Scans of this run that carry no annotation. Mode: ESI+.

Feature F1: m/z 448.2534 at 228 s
high (above 50% of base peak): 431.2292
mid (15-50%): 430.4080 413.2017 318.1646 169.0733 123.0487 115.0601 99.0460
low (below 15%): 429.4231 371.2959 157.1085 113.0347 109.0429 97.0877

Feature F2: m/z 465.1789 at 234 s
high (above 50% of base peak): 433.1518 387.1790
mid (15-50%): 409.1044
low (below 15%): 447.2788 446.3297 433.8759 405.2795 387.8625 377.1320 369.2596 331.0961

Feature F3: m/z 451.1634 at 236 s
high (above 50% of base peak): 433.1908 395.0853 387.1978
low (below 15%): 434.2230 432.4745 415.1848 405.3383 393.3066 391.2574 389.3023 377.1089 363.0595 331.1274 321.1489

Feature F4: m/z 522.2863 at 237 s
high (above 50% of base peak): 505.3715 465.2202 463.1965
mid (15-50%): 504.6096 435.1177 393.2209
low (below 15%): 506.3441 477.2341 409.2126 365.2173 351.1240 335.2336 309.1691 279.2787

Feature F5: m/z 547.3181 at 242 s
high (above 50% of base peak): 530.3762 529.3895
mid (15-50%): 418.3181 417.2351
low (below 15%): 528.4951 512.2909 511.3103 503.2884 489.3522 487.3546 459.4385 447.3448 353.3146 279.2458

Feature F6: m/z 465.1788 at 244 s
high (above 50% of base peak): 433.1959 387.2114
mid (15-50%): 409.1691
low (below 15%): 447.3074 433.8847 387.8286 377.1381 331.1935

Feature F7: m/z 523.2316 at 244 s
high (above 50% of base peak): 465.2029
mid (15-50%): 505.4119 463.3061
low (below 15%): 504.4581 487.3670 447.4422 435.1961 409.2494 393.1750 391.3097 363.2547 335.3253 309.3061 279.1616

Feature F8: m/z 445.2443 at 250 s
high (above 50% of base peak): 428.3115 427.3152
mid (15-50%): 436.8687 429.1356 399.3341
low (below 15%): 426.5231 410.3321 409.3391 401.2679 389.2363 387.2917 385.1829 313.3740 255.2582

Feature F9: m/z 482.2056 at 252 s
high (above 50% of base peak): 465.2466
mid (15-50%): 464.4131
low (below 15%): 463.4033 449.1961 447.2321 446.3229 424.3026 422.2561 421.2956 352.1913 351.1666 309.1744 295.1641 294.2812

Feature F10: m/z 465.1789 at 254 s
high (above 50% of base peak): 433.1902 387.2207
mid (15-50%): 409.1663
low (below 15%): 447.3050 409.8012 377.1257 369.2206 331.1549

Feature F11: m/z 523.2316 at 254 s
high (above 50% of base peak): 465.1951
mid (15-50%): 505.4166 463.1485 393.1667
low (below 15%): 506.2822 461.3533 449.2696 435.2930 423.3818 365.1476 349.2800 307.2236 295.3075 279.1107

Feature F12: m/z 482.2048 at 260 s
high (above 50% of base peak): 465.2017
low (below 15%): 463.5495 450.2663 449.3625 447.2767 436.3034 424.3488 422.1528 421.1664 419.2029 352.2026 351.0027 295.2399 294.2326

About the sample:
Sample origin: Homo sapiens
Mass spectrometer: LTQ Velos ETD
Study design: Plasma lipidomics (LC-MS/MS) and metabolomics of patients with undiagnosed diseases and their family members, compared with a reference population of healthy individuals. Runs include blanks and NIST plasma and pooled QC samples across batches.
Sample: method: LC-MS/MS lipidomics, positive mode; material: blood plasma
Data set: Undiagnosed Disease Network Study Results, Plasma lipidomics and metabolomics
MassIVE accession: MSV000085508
